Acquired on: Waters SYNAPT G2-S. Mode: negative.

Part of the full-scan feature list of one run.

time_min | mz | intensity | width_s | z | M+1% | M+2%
7.91 | 327.1934 | 1.2e3 | 21 | - | - | -
7.91 | 599.0817 | 1.1e3 | 9 | - | - | -
7.91 | 468.1392 | 1.1e3 | 12 | - | - | -
7.91 | 581.1080 | 1.0e3 | 6 | - | - | -
7.93 | 436.1883 | 2.9e3 | 5 | - | - | -
7.93 | 494.1663 | 1.6e3 | 12 | 1 | 51 | -
7.93 | 551.0730 | 1.6e3 | 11 | - | - | -
7.93 | 493.1561 | 1.4e3 | 14 | - | - | -
7.93 | 415.2378 | 1.0e3 | 7 | - | - | -
7.93 | 471.1810 | 1.0e3 | 7 | - | - | -
7.93 | 470.1445 | 9.4e2 | 13 | - | - | -
7.95 | 486.1168 | 4.9e3 | 9 | 1 | 27 | 35
7.95 | 243.1626 | 1.2e3 | 5 | - | - | -
7.95 | 211.0381 | 1.1e3 | 5 | - | - | -
7.95 | 343.2526 | 1.0e3 | 12 | - | - | -
7.96 | 387.2908 | 2.9e3 | 5 | - | - | -
7.96 | 379.2170 | 1.8e3 | 19 | - | - | -
7.98 | 190.9297 | 1.8e3 | 43 | - | - | -
7.98 | 369.2331 | 1.3e3 | 8 | - | - | -
7.98 | 471.1232 | 9.5e2 | 27 | - | - | -
8.00 | 174.9571 | 4.4e3 | 80 | - | - | -
8.00 | 146.9392 | 2.4e3 | 35 | - | - | -
8.00 | 145.9312 | 1.9e3 | 53 | - | - | -
8.00 | 494.1565 | 1.4e3 | 7 | - | - | -
8.03 | 206.9743 | 6.1e3 | 41 | 1 | 6 | -
8.05 | 180.9746 | 2.4e3 | 60 | - | - | -
8.05 | 178.9787 | 2.1e3 | 29 | - | - | -
8.05 | 329.2365 | 1.6e3 | 28 | - | - | -
8.05 | 239.9048 | 1.5e3 | 46 | 1 | 26 | -
8.05 | 481.1477 | 9.8e2 | 5 | - | - | -
8.07 | 337.2419 | 4.0e3 | 15 | 1 | 23 | -
8.07 | 307.8590 | 1.3e3 | 29 | - | - | -
8.07 | 347.1902 | 1.2e3 | 23 | - | - | -
8.08 | 367.2168 | 2.8e3 | 18 | - | - | -
8.10 | 393.2325 | 2.3e3 | 20 | 1 | 29 | -
8.10 | 327.1946 | 1.7e3 | 5 | - | - | -
8.13 | 146.9618 | 1.5e3 | 24 | - | - | -
8.13 | 352.8572 | 1.3e3 | 35 | - | - | -
8.13 | 514.1136 | 1.2e3 | 14 | - | - | -
8.13 | 473.1292 | 9.4e2 | 10 | - | - | -
8.15 | 207.9327 | 1.6e3 | 25 | - | - | -
8.15 | 387.1605 | 1.0e3 | 18 | - | - | -
8.18 | 235.9280 | 7.5e3 | 60 | - | - | -
8.18 | 313.1682 | 3.3e3 | 70 | 1 | 23 | -
8.18 | 463.1720 | 1.2e3 | 11 | - | - | -
8.20 | 457.1036 | 1.1e3 | 19 | - | - | -
8.22 | 463.1695 | 1.8e3 | 21 | 1 | 34 | -
8.23 | 353.2366 | 2.5e3 | 24 | - | - | -
8.23 | 293.2149 | 2.1e3 | 19 | 1 | 34 | -
8.23 | 481.1437 | 2.1e3 | 15 | - | - | -
8.25 | 341.1975 | 1.4e3 | 11 | - | - | -
8.25 | 558.3117 | 1.2e3 | 9 | - | - | -
8.27 | 433.1372 | 4.5e3 | 20 | - | - | -
8.27 | 483.1381 | 1.0e3 | 12 | - | - | -
8.28 | 313.1778 | 2.0e3 | 25 | - | - | -
8.28 | 478.1376 | 1.2e3 | 13 | - | - | -
8.28 | 667.4286 | 1.0e3 | 17 | 1 | 49 | -
8.28 | 267.0931 | 9.5e2 | 11 | - | - | -
8.30 | 401.1991 | 9.5e3 | 20 | 1 | 24 | 7
8.30 | 524.1414 | 5.8e3 | 19 | 1 | 28 | 9
8.30 | 479.1429 | 3.6e3 | 19 | - | - | -
8.30 | 462.1400 | 2.5e3 | 17 | 1 | 38 | 19
8.30 | 417.1721 | 1.8e3 | 18 | - | - | -
8.30 | 469.1874 | 1.5e3 | 19 | 1 | 38 | -
8.30 | 495.1859 | 1.4e3 | 16 | - | - | -
8.30 | 473.1239 | 1.0e3 | 9 | 1 | 32 | -
8.32 | 307.1616 | 1.9e3 | 33 | - | - | -
8.34 | 472.1820 | 1.7e3 | 49 | 1 | 43 | -
8.34 | 601.3310 | 1.5e3 | 5 | - | - | -
8.35 | 315.2571 | 3.3e3 | 6 | - | - | -
8.35 | 223.1024 | 1.4e3 | 16 | - | - | -
8.39 | 195.0873 | 2.4e3 | 14 | - | - | -
8.39 | 417.2327 | 1.2e3 | 10 | 1 | 38 | -
8.40 | 353.2038 | 2.7e3 | 50 | - | - | -
8.42 | 343.2167 | 1.9e3 | 5 | - | - | -
8.42 | 281.2513 | 1.6e3 | 40 | 1 | 23 | -
8.42 | 382.1835 | 9.7e2 | 11 | - | - | -
8.44 | 194.0838 | 1.9e4 | 14 | - | - | -
8.44 | 558.1255 | 1.2e3 | 18 | 1 | 40 | -
8.47 | 353.2271 | 1.4e3 | 14 | - | - | -
8.48 | 379.2145 | 2.7e3 | 16 | - | - | -
8.48 | 456.1507 | 1.5e3 | 17 | 1 | 43 | -
8.50 | 353.2202 | 1.7e3 | 37 | - | - | -
8.52 | 311.2259 | 2.9e4 | 18 | 1 | 20 | 4
8.52 | 395.2525 | 3.2e3 | 76 | - | - | -
8.52 | 381.1773 | 1.9e3 | 36 | - | - | -
8.52 | 287.2254 | 1.5e3 | 5 | - | - | -
8.54 | 313.2408 | 3.7e3 | 19 | - | - | -
8.54 | 410.1811 | 1.3e3 | 18 | - | - | -
8.54 | 411.0979 | 1.2e3 | 41 | - | - | -
8.54 | 309.1563 | 1.2e3 | 49 | - | - | -
8.55 | 415.3225 | 2.2e3 | 11 | 1 | 28 | -
8.55 | 179.1087 | 1.5e3 | 4 | - | - | -
8.57 | 265.1506 | 2.8e4 | 39 | 1 | 16 | 5
8.59 | 322.2106 | 1.1e3 | 15 | - | - | -
8.59 | 427.1836 | 9.8e2 | 39 | - | - | -
8.60 | 242.0842 | 1.1e3 | 4 | - | - | -
8.60 | 257.0508 | 9.6e2 | 11 | - | - | -
8.64 | 327.1942 | 1.8e3 | 27 | - | - | -
8.64 | 429.1843 | 9.9e2 | 21 | - | - | -
8.69 | 701.4364 | 3.2e3 | 46 | - | - | -
8.69 | 333.1392 | 1.1e3 | 28 | - | - | -
8.69 | 483.3077 | 9.5e2 | 7 | - | - | -
8.74 | 335.2264 | 3.7e3 | 36 | - | - | -
8.74 | 299.1527 | 2.3e3 | 15 | - | - | -
8.76 | 299.1629 | 1.1e3 | 11 | - | - | -
8.78 | 379.1601 | 1.9e3 | 64 | - | - | -
8.80 | 702.4396 | 1.5e3 | 44 | - | - | -
8.80 | 397.0829 | 1.1e3 | 20 | - | - | -
8.80 | 285.2100 | 1.0e3 | 7 | - | - | -
8.80 | 365.1438 | 1.0e3 | 46 | - | - | -
8.80 | 337.2057 | 9.4e2 | 5 | - | - | -
8.82 | 315.2572 | 5.6e3 | 14 | 1 | 20 | -
8.84 | 313.1807 | 1.0e3 | 12 | - | - | -
8.86 | 309.2102 | 1.9e4 | 17 | 1 | 21 | -
8.86 | 298.1593 | 6.2e3 | 56 | - | - | -
8.86 | 341.2006 | 3.9e3 | 12 | - | - | -
8.86 | 683.4259 | 1.7e3 | 40 | - | - | -
8.86 | 209.1198 | 1.5e3 | 15 | - | - | -
8.87 | 327.1940 | 2.8e3 | 15 | - | - | -
8.87 | 377.1992 | 1.6e3 | 17 | - | - | -
8.89 | 303.2029 | 1.1e3 | 56 | - | - | -
8.91 | 297.1561 | 3.3e4 | 58 | - | - | -
8.91 | 299.1556 | 2.1e3 | 9 | - | - | -
8.94 | 337.2413 | 2.0e3 | 23 | - | - | -
8.94 | 351.1883 | 1.1e3 | 44 | - | - | -
8.96 | 309.1772 | 2.9e3 | 28 | 1 | 18 | -
8.96 | 371.2483 | 2.1e3 | 5 | - | - | -
8.98 | 552.3160 | 4.0e3 | 8 | 1 | 31 | -
8.99 | 612.3392 | 7.3e3 | 8 | 1 | 38 | 13
9.01 | 339.2569 | 1.1e3 | 16 | - | - | -
9.01 | 335.1932 | 9.7e2 | 34 | - | - | -
9.03 | 588.3393 | 5.9e3 | 9 | 1 | 32 | 7
9.03 | 239.0692 | 4.5e3 | 11 | 1 | 14 | -
9.03 | 528.3162 | 2.7e3 | 7 | 1 | 34 | -
9.03 | 556.1682 | 1.0e3 | 11 | - | - | -
9.04 | 564.3381 | 1.2e4 | 7 | 1 | 35 | 7
9.04 | 271.2306 | 3.3e3 | 19 | - | - | -
9.04 | 277.1474 | 2.4e3 | 4 | - | - | -
9.06 | 504.3162 | 7.7e3 | 7 | 1 | 31 | -
9.06 | 425.1902 | 1.4e3 | 12 | - | - | -
9.06 | 465.1620 | 1.4e3 | 10 | 1 | 45 | -
9.06 | 814.5728 | 1.0e3 | 8 | 1 | 58 | -
9.06 | 683.4616 | 9.3e2 | 9 | - | - | -
9.08 | 397.2310 | 2.0e3 | 31 | - | - | -
9.10 | 365.2374 | 2.9e4 | 10 | 1 | 24 | 5
9.10 | 277.2201 | 6.4e3 | 13 | - | - | -
9.10 | 433.2262 | 4.4e3 | 10 | - | - | -
9.10 | 443.3545 | 2.1e3 | 7 | - | - | -
9.10 | 436.1589 | 1.5e3 | 10 | - | - | -
9.10 | 391.2568 | 1.3e3 | 40 | - | - | -
9.10 | 513.1696 | 1.2e3 | 10 | - | - | -
9.10 | 449.1996 | 9.9e2 | 10 | - | - | -
9.11 | 321.2137 | 4.0e3 | 68 | - | - | -
9.11 | 343.2317 | 2.8e3 | 20 | 1 | 27 | -
9.11 | 299.1518 | 1.6e3 | 21 | - | - | -
9.11 | 643.4098 | 1.0e3 | 12 | - | - | -
9.14 | 295.2311 | 1.7e5 | 11 | 1 | 18 | 3
9.14 | 433.3356 | 1.3e3 | 8 | - | - | -
9.16 | 363.2192 | 1.1e4 | 12 | 1 | 24 | -
9.16 | 395.1578 | 3.9e3 | 12 | 1 | 37 | 53
9.16 | 440.1557 | 3.7e3 | 13 | 1 | 25 | -
9.16 | 379.1920 | 2.4e3 | 13 | 1 | 30 | -
9.16 | 381.2356 | 2.3e3 | 55 | - | - | -
9.16 | 613.4540 | 2.0e3 | 9 | 1 | 41 | -
9.16 | 278.2231 | 1.5e3 | 14 | - | - | -
9.16 | 443.1623 | 1.0e3 | 12 | - | - | -
9.18 | 483.3050 | 1.2e3 | 28 | - | - | -
9.18 | 171.1035 | 1.0e3 | 12 | - | - | -
9.19 | 319.2328 | 1.1e4 | 31 | - | - | -
9.19 | 455.1472 | 1.5e3 | 31 | 1 | 24 | -
9.19 | 433.3379 | 1.3e3 | 20 | - | - | -
9.21 | 233.1567 | 2.6e3 | 6 | 1 | 14 | -
9.21 | 269.2148 | 1.5e3 | 31 | - | - | -
9.21 | 665.4023 | 9.4e2 | 13 | - | - | -
9.26 | 221.1570 | 5.0e3 | 4 | - | - | -
9.26 | 322.2176 | 9.6e2 | 24 | - | - | -
9.28 | 293.2154 | 3.4e4 | 16 | 1 | 20 | -
9.28 | 590.3534 | 1.6e3 | 8 | 1 | 39 | -
9.30 | 685.4412 | 2.7e3 | 14 | 1 | 30 | -
9.31 | 317.2157 | 1.8e3 | 11 | 1 | 23 | -
9.31 | 291.1632 | 1.0e3 | 9 | - | - | -
9.33 | 333.2109 | 3.6e4 | 10 | 1 | 23 | 4
9.33 | 401.1993 | 2.2e3 | 11 | - | - | -
9.33 | 452.2843 | 1.7e3 | 6 | 1 | 48 | -
9.33 | 395.2628 | 1.1e3 | 27 | - | - | -
9.35 | 540.3379 | 2.3e4 | 6 | 1 | 29 | 7
9.35 | 480.3156 | 8.7e3 | 6 | 1 | 22 | -
9.35 | 361.2035 | 1.8e3 | 10 | 1 | 32 | -
9.35 | 608.3278 | 1.7e3 | 6 | 1 | 39 | -
9.35 | 255.2357 | 1.6e3 | 6 | - | - | -
9.35 | 820.5316 | 1.2e3 | 6 | 1 | 71 | -
9.35 | 299.1585 | 1.1e3 | 14 | - | - | -
9.36 | 473.1211 | 1.7e3 | 41 | - | - | -
9.36 | 441.2583 | 1.4e3 | 28 | 1 | 21 | -
9.36 | 612.2696 | 9.9e2 | 6 | - | - | -
9.38 | 320.2359 | 2.1e3 | 35 | - | - | -
9.38 | 379.2529 | 2.0e3 | 10 | 1 | 27 | -
9.38 | 313.2424 | 1.3e3 | 7 | - | - | -
9.38 | 687.3838 | 1.2e3 | 22 | - | - | -
